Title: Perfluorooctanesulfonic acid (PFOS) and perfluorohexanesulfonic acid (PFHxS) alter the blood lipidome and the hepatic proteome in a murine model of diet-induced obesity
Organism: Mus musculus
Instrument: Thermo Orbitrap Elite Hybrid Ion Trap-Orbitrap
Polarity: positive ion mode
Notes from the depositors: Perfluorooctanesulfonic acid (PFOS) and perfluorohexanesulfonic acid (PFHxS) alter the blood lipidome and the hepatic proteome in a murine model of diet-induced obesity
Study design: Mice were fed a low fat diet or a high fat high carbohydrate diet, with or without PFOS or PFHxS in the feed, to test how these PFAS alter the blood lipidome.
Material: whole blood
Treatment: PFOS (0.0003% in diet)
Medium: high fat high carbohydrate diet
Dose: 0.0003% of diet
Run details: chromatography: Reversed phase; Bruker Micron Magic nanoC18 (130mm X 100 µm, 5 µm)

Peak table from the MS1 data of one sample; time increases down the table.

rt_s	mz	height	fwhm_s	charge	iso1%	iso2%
569	432.885	6.0e3	10	-	-	-
569	452.870	3.0e3	7	-	-	-
569	454.867	1.7e3	12	-	-	-
569	708.759	1.2e3	184	-	-	-
570	850.751	1.3e3	122	-	-	-
570	703.807	1.1e3	71	-	-	-
570	930.777	7.9e2	40	-	-	-
570	624.847	7.6e2	62	-	-	-
573	657.822	2.7e3	141	-	-	-
573	515.831	9.2e2	103	-	-	-
573	600.808	8.6e2	119	-	-	-
573	1002.777	7.6e2	69	-	-	-
573	1104.771	7.5e2	59	-	-	-
574	385.873	1.0e3	85	-	-	-
574	839.782	8.9e2	86	-	-	-
574	500.804	7.2e2	59	-	-	-
576	708.819	2.5e3	129	-	-	-
576	566.888	1.7e3	194	-	-	-
576	476.842	1.3e3	75	-	-	-
576	872.758	9.3e2	92	-	-	-
576	709.764	8.5e2	59	-	-	-
576	521.787	8.0e2	48	-	-	-
576	522.852	7.3e2	12	-	-	-
576	494.829	7.2e2	88	-	-	-
578	365.105	3.2e3	498	-	-	-
578	702.802	2.1e3	95	-	-	-
578	787.780	1.9e3	133	-	-	-
578	572.784	1.2e3	86	-	-	-
578	968.796	9.9e2	80	-	-	-
578	766.778	9.7e2	99	-	-	-
578	658.827	8.6e2	96	-	-	-
578	430.853	8.4e2	72	-	-	-
578	590.773	7.6e2	78	-	-	-
579	651.805	2.4e3	137	-	-	-
579	974.813	1.5e3	67	-	-	-
579	612.782	1.3e3	139	-	-	-
579	715.781	1.3e3	119	-	-	-
581	521.848	2.3e3	159	-	-	-
581	754.805	9.4e2	77	-	-	-
581	618.773	9.1e2	127	-	-	-
581	760.761	8.2e2	49	-	-	-
582	436.870	1.6e3	123	-	-	-
582	454.867	1.5e3	9	-	-	-
582	1110.788	7.9e2	112	-	-	-
582	724.831	7.1e2	60	-	-	-
585	452.870	1.7e3	10	-	-	-
585	391.284	1.3e3	29	-	-	-
585	1053.774	8.7e2	70	-	-	-
587	452.881	2.8e3	669	1	31	-
587	917.798	1.4e3	67	-	-	-
587	573.850	1.0e3	93	-	-	-
588	781.824	2.1e3	50	-	-	-
588	832.821	1.5e3	86	-	-	-
588	606.825	1.5e3	143	-	-	-
588	866.801	1.0e3	55	-	-	-
588	567.833	7.5e2	42	-	-	-
588	561.820	7.1e2	59	-	-	-
590	838.838	2.0e3	147	-	-	-
590	645.849	1.8e3	204	-	-	-
590	974.753	1.0e3	132	-	-	-
590	1008.793	7.6e2	163	-	-	-
591	709.824	1.4e3	153	-	-	-
591	732.704	7.1e2	21	-	-	-
593	447.123	2.3e3	18	-	-	-
593	464.894	8.5e2	27	-	-	-
596	566.828	2.1e3	114	-	-	-
596	762.819	6.9e2	13	-	-	-
598	696.846	2.1e3	168	-	-	-
598	394.301	7.6e2	17	-	-	-
600	787.841	2.3e3	364	-	-	-
600	454.867	1.2e3	10	-	-	-
602	736.843	1.7e3	389	-	-	-
602	470.851	1.1e3	136	-	-	-
603	702.863	1.7e3	92	-	-	-
604	409.808	7.8e2	13	-	-	-
606	651.866	1.9e3	161	-	-	-
611	432.885	7.5e3	11	-	-	-
612	356.073	2.8e3	16	-	-	-
612	691.802	8.7e2	156	-	-	-
617	736.783	1.2e3	92	-	-	-
617	371.316	9.0e2	23	-	-	-
617	1002.777	7.2e2	72	-	-	-
624	582.102	7.1e2	8	-	-	-
625	590.773	9.5e2	12	-	-	-
627	430.888	7.6e3	12	-	-	-
627	428.891	4.7e3	10	-	-	-
627	434.882	2.8e3	8	-	-	-
628	391.284	1.3e3	22	-	-	-
636	433.889	7.3e2	14	-	-	-
638	624.236	7.1e2	39	-	-	-
645	872.818	1.3e3	84	-	-	-
645	374.102	7.4e2	17	-	-	-
647	428.891	6.0e3	16	1	9	-
647	434.882	4.8e3	12	-	-	-
647	452.870	4.6e3	12	-	-	-
647	454.867	3.5e3	12	-	-	-
647	450.873	2.6e3	13	-	-	-
647	456.864	1.8e3	12	-	-	-
647	436.879	1.1e3	19	-	-	-
650	580.124	7.7e2	71	-	-	-
650	673.834	7.1e2	42	-	-	-
652	465.143	9.2e2	31	-	-	-
652	618.830	8.8e2	57	-	-	-
652	845.800	7.4e2	12	-	-	-
658	356.073	2.9e3	67	-	-	-
661	454.867	3.4e3	5	-	-	-
661	452.870	2.9e3	8	-	-	-
661	793.736	6.9e2	13	1	51	-
666	470.099	8.3e2	23	-	-	-
678	430.888	8.8e3	16	-	-	-
678	432.885	8.3e3	13	-	-	-
678	428.891	5.0e3	16	-	-	-
678	434.882	3.4e3	11	-	-	-
678	452.870	2.8e3	13	-	-	-
678	454.867	2.3e3	13	-	-	-
680	362.025	9.1e2	38	-	-	-
684	596.132	7.1e2	77	-	-	-
687	358.070	7.8e2	9	-	-	-
691	391.284	1.4e3	35	-	-	-
702	878.775	6.9e2	17	-	-	-
703	436.879	8.5e2	14	-	-	-
703	623.762	8.1e2	30	-	-	-
705	374.102	8.6e2	19	-	-	-
705	1053.774	7.8e2	30	-	-	-
712	430.888	1.0e4	10	-	-	-
712	432.885	7.7e3	10	-	-	-
712	452.870	3.3e3	9	-	-	-
712	434.882	3.1e3	17	-	-	-
712	454.867	2.7e3	10	-	-	-
712	450.873	1.4e3	14	-	-	-
720	391.284	1.2e3	14	-	-	-
725	447.123	2.3e3	162	-	-	-
727	566.812	1.0e3	45	-	-	-
729	878.775	7.1e2	40	-	-	-
732	430.888	7.1e3	15	-	-	-
732	432.885	5.5e3	9	1	13	43
732	428.891	3.5e3	9	-	-	-
732	356.073	2.5e3	36	-	-	-
732	588.855	8.0e2	17	-	-	-
734	465.143	8.1e2	44	-	-	-
734	624.236	7.4e2	30	-	-	-
734	469.329	7.1e2	10	-	-	-
737	374.102	7.0e2	26	-	-	-
742	454.867	2.1e3	7	-	-	-
742	450.873	1.4e3	23	-	-	-
761	430.888	1.1e4	11	-	-	-
761	432.885	8.7e3	11	1	11	39
761	428.891	4.9e3	14	-	-	-
761	452.870	4.6e3	8	-	-	-
761	454.867	3.3e3	8	-	-	-
761	456.865	1.8e3	10	-	-	-
761	450.873	1.8e3	13	-	-	-
761	436.880	1.4e3	10	-	-	-
761	703.808	7.5e2	81	-	-	-
769	363.070	1.3e3	20	-	-	-
769	685.845	9.3e2	55	-	-	-
772	1053.774	7.5e2	55	-	-	-
778	872.759	7.1e2	20	-	-	-
779	866.801	9.5e2	60	-	-	-
781	821.820	7.5e2	58	-	-	-
783	434.882	2.7e3	24	-	-	-
783	452.870	2.1e3	9	-	-	-
783	454.867	1.8e3	12	-	-	-
783	450.873	1.2e3	20	-	-	-
786	730.827	1.2e3	54	-	-	-
789	580.124	7.2e2	27	-	-	-
791	509.874	9.1e2	32	-	-	-
791	594.852	7.8e2	36	-	-	-
795	431.892	8.9e2	11	-	-	-
795	456.864	8.3e2	28	-	-	-
796	358.071	7.1e2	33	-	-	-
797	447.123	2.6e3	113	-	-	-
799	600.869	1.2e3	265	-	-	-
800	687.201	7.2e2	48	-	-	-
803	481.834	7.5e2	47	-	-	-
806	845.800	7.9e2	74	-	-	-
806	679.830	7.3e2	24	-	-	-
808	361.147	8.8e2	12	-	-	-
809	652.146	1.3e3	56	-	-	-
809	742.196	1.3e3	48	-	-	-
811	968.796	7.2e2	48	-	-	-
812	537.858	1.0e3	142	-	-	-
812	759.222	8.0e2	32	1	68	-
814	428.891	5.8e3	6	-	-	-
814	434.882	3.9e3	6	-	-	-
814	452.870	3.8e3	6	-	-	-
814	454.867	3.4e3	6	-	-	-
814	450.873	1.6e3	12	-	-	-
814	456.864	1.4e3	5	-	-	-
814	436.879	1.2e3	8	-	-	-
817	374.102	7.2e2	14	-	-	-
822	1008.793	8.8e2	84	-	-	-
827	449.121	7.7e2	44	-	-	-
829	742.800	8.2e2	84	-	-	-
833	456.865	1.3e3	20	-	-	-
837	974.813	7.4e2	68	-	-	-
841	866.802	8.8e2	35	-	-	-
850	743.194	8.6e2	44	-	-	-
850	670.174	8.1e2	44	-	-	-
852	689.158	7.2e2	45	-	-	-
855	357.073	1.2e3	83	-	-	-
855	369.129	9.2e2	12	-	-	-
864	358.070	8.4e2	13	-	-	-
869	356.073	2.9e3	28	-	-	-
878	454.867	1.5e3	12	-	-	-
878	469.329	7.5e2	55	-	-	-
893	407.096	1.5e3	16	-	-	-
896	362.025	8.2e2	63	-	-	-
902	356.073	2.6e3	16	-	-	-
904	393.297	4.1e3	21	1	31	-
910	522.113	7.9e2	41	-	-	-
914	452.870	3.3e3	9	-	-	-
914	454.867	3.0e3	9	-	-	-
914	456.864	1.2e3	8	-	-	-
915	430.888	1.1e4	9	1	8	80
915	428.891	5.8e3	9	-	-	-
915	434.882	4.1e3	8	-	-	-
915	450.873	2.0e3	9	-	-	-
915	436.879	9.3e2	9	-	-	-
917	614.179	7.2e2	25	-	-	-
918	601.087	7.6e2	34	-	-	-
923	436.870	7.4e2	41	-	-	-
926	374.102	7.0e2	60	-	-	-
931	681.229	7.4e2	12	-	-	-
933	356.073	2.3e3	17	-	-	-
939	614.179	7.0e2	15	-	-	-
974	428.891	3.5e3	16	-	-	-
974	452.871	1.9e3	10	-	-	-
976	431.892	8.4e2	11	-	-	-
979	614.179	7.4e2	24	-	-	-
981	447.123	2.7e3	147	-	-	-
981	821.820	7.3e2	36	-	-	-
982	527.069	7.1e2	132	-	-	-
989	451.122	1.3e3	10	-	-	-
991	464.894	8.1e2	16	-	-	-
996	673.833	7.9e2	38	-	-	-
997	670.174	8.4e2	14	-	-	-
999	521.118	7.1e2	47	-	-	-
1005	358.070	7.0e2	49	-	-	-
1007	428.891	3.1e3	7	-	-	-
1007	454.867	2.2e3	6	-	-	-
1007	456.864	8.5e2	37	-	-	-
1007	866.802	7.5e2	7	-	-	-
1011	357.073	1.2e3	9	-	-	-
1020	430.888	6.7e3	11	-	-	-
1020	432.885	4.8e3	9	-	-	-
1020	434.882	2.1e3	20	-	-	-
1020	454.867	1.5e3	9	-	-	-
1020	450.873	1.1e3	20	-	-	-
1020	481.834	7.4e2	17	-	-	-
1021	452.870	1.5e3	21	-	-	-
1021	394.301	1.1e3	110	-	-	-
1024	367.196	7.9e2	13	-	-	-
1025	369.122	8.6e2	35	-	-	-
1026	389.178	3.2e3	12	-	-	-
1026	374.080	8.0e2	38	-	-	-
1040	356.073	2.9e3	47	-	-	-
1040	350.186	1.4e3	9	-	-	-
1040	617.137	7.1e2	112	-	-	-
1044	385.292	8.5e2	19	-	-	-
1048	359.064	7.9e2	75	-	-	-
1049	430.888	5.8e3	15	-	-	-
1049	432.885	4.5e3	18	1	12	-
1049	428.891	2.7e3	17	-	-	-
1049	452.870	1.7e3	17	-	-	-
1049	358.071	7.1e2	40	-	-	-
1049	436.879	7.0e2	14	-	-	-
1050	454.867	1.4e3	28	-	-	-
1055	414.270	2.5e3	112	-	-	-
1055	392.288	1.0e3	37	-	-	-
1055	450.873	9.6e2	23	-	-	-
1055	535.143	8.3e2	21	-	-	-
1056	574.856	7.1e2	23	-	-	-
1060	358.207	7.8e2	8	-	-	-
1062	363.162	1.7e3	13	-	-	-
1064	434.882	2.8e3	7	-	-	-
1064	389.178	7.3e2	10	-	-	-
1093	428.249	1.4e3	11	-	-	-
1094	433.204	6.7e3	11	1	20	-
1094	411.222	3.4e3	11	-	-	-
1094	760.220	7.6e2	24	-	-	-
1096	452.870	1.6e3	11	-	-	-
1097	393.298	4.8e3	50	1	28	-
1099	371.316	1.8e3	50	-	-	-
1100	356.073	2.6e3	122	-	-	-
1100	374.102	7.5e2	20	-	-	-
1102	447.123	2.6e3	44	-	-	-
1103	388.254	8.9e3	10	1	16	-
1103	456.864	7.0e2	40	-	-	-
1105	393.210	1.1e4	9	1	15	-
1105	371.228	8.6e3	12	1	16	-
1105	653.143	7.4e2	22	1	33	-
1116	359.064	8.2e2	50	-	-	-
1116	449.121	7.6e2	53	-	-	-
1118	475.003	7.2e2	32	-	-	-
1119	579.169	1.5e3	15	-	-	-
1119	453.880	7.8e2	9	-	-	-
1119	552.232	7.0e2	16	-	-	-
1124	407.189	1.1e3	15	-	-	-
1124	454.867	1.1e3	18	-	-	-
1124	557.187	7.0e2	17	-	-	-
1128	402.233	9.9e2	12	-	-	-
1129	512.237	7.6e2	16	-	-	-
1132	433.204	1.0e3	13	-	-	-
1150	455.249	6.9e3	13	1	22	-
1150	472.275	6.7e3	12	1	23	-
1153	509.874	9.9e2	158	-	-	-
1156	447.123	2.9e3	47	-	-	-
1158	437.236	1.0e4	11	1	21	-
1158	415.254	7.8e3	12	1	21	-
1160	432.280	1.1e4	9	1	20	-
1160	399.128	1.0e3	12	-	-	-
1160	360.032	9.0e2	15	-	-	-
1162	377.145	1.2e3	15	-	-	-
1167	673.833	7.1e2	31	-	-	-
1171	431.092	1.4e3	60	-	-	-
1171	469.081	7.5e2	39	-	-	-
1174	459.172	9.7e2	45	-	-	-
1174	687.201	8.0e2	74	-	-	-
1174	614.179	7.3e2	64	-	-	-
1175	596.258	2.1e3	16	-	-	-
1175	623.195	1.5e3	16	-	-	-
1177	601.214	1.3e3	21	1	29	-
1179	618.240	7.1e2	13	-	-	-
1182	451.215	1.3e3	16	-	-	-
1182	446.260	1.3e3	12	-	-	-
1183	556.263	1.1e3	17	-	-	-
1187	472.275	1.0e3	16	-	-	-
1187	561.219	7.5e2	12	-	-	-
1190	477.230	2.0e3	18	-	-	-
1190	455.249	1.3e3	15	-	-	-
1192	430.888	1.1e4	7	-	-	-
1192	432.885	6.9e3	7	-	-	-
1192	428.891	4.3e3	7	-	-	-
1192	434.882	4.1e3	7	-	-	-
1192	452.870	2.7e3	10	-	-	-
1192	454.867	2.3e3	18	-	-	-
1192	450.873	1.7e3	9	-	-	-
1192	456.865	1.2e3	15	-	-	-
1192	436.879	1.1e3	8	-	-	-
1203	742.196	1.6e3	70	-	-	-
1203	360.032	7.2e2	24	-	-	-
1206	459.280	9.6e3	13	1	21	-
1206	461.877	7.0e2	19	-	-	-
1209	481.262	1.0e4	13	1	26	-
1211	838.838	1.1e3	101	-	-	-
1211	392.288	6.9e2	53	-	-	-
1214	376.899	1.3e3	265	-	-	-
1214	588.856	7.5e2	90	-	-	-
1216	560.871	1.7e3	302	-	-	-
1216	760.220	7.4e2	59	-	-	-
1217	357.073	1.3e3	24	-	-	-
1217	361.032	6.9e2	48	-	-	-
1223	662.266	9.4e2	19	-	-	-
1223	657.311	7.0e2	18	-	-	-
1225	640.284	3.1e3	15	1	24	-
1227	667.222	1.9e3	18	1	22	-
1227	623.258	1.0e3	27	-	-	-
1228	356.073	2.5e3	93	-	-	-
1228	645.240	1.7e3	19	1	42	-
1228	617.137	9.7e2	18	-	-	-
1228	382.025	7.1e2	17	-	-	-
1230	490.286	1.4e3	9	-	-	-
1230	495.241	1.1e3	12	-	-	-
1232	403.004	1.3e3	21	-	-	-
1232	473.259	9.7e2	8	-	-	-
1232	456.864	8.9e2	5	-	-	-
1232	424.986	8.3e2	20	-	-	-
1234	381.022	2.9e3	23	-	-	-
1234	600.290	1.8e3	15	1	26	-
1234	507.084	1.2e3	57	-	-	-
1234	670.174	1.1e3	55	-	-	-
1234	605.245	8.0e2	16	-	-	-
1234	627.227	7.9e2	12	-	-	-
1234	583.263	7.1e2	9	-	-	-
1238	516.301	2.3e3	16	1	26	-
1238	533.191	1.3e3	38	-	-	-
1238	652.145	1.2e3	30	-	-	-
1240	499.275	3.1e3	15	1	26	-
1240	760.220	7.0e2	13	-	-	-
1242	355.085	2.6e3	22	-	-	-
1242	405.210	9.9e2	40	-	-	-
1242	581.257	9.0e2	13	-	-	-
1242	580.354	7.4e2	12	-	-	-
1245	614.180	7.2e2	14	-	-	-
1246	430.888	7.5e3	27	-	-	-
1246	452.870	2.1e3	9	-	-	-
1252	525.288	1.0e4	12	1	27	-
1254	710.417	9.0e2	27	-	-	-
1262	434.882	2.5e3	17	-	-	-
1262	433.888	7.5e2	36	-	-	-
1263	689.266	1.6e3	18	-	-	-
1263	667.284	1.0e3	31	-	-	-
1263	701.337	7.9e2	20	-	-	-
1263	436.879	7.3e2	16	-	-	-
1267	684.311	3.3e3	20	1	29	-
1267	711.248	1.7e3	16	-	-	-
1267	706.293	1.5e3	19	1	36	-
1267	428.204	1.5e3	9	-	-	-
1267	456.864	7.1e2	14	-	-	-
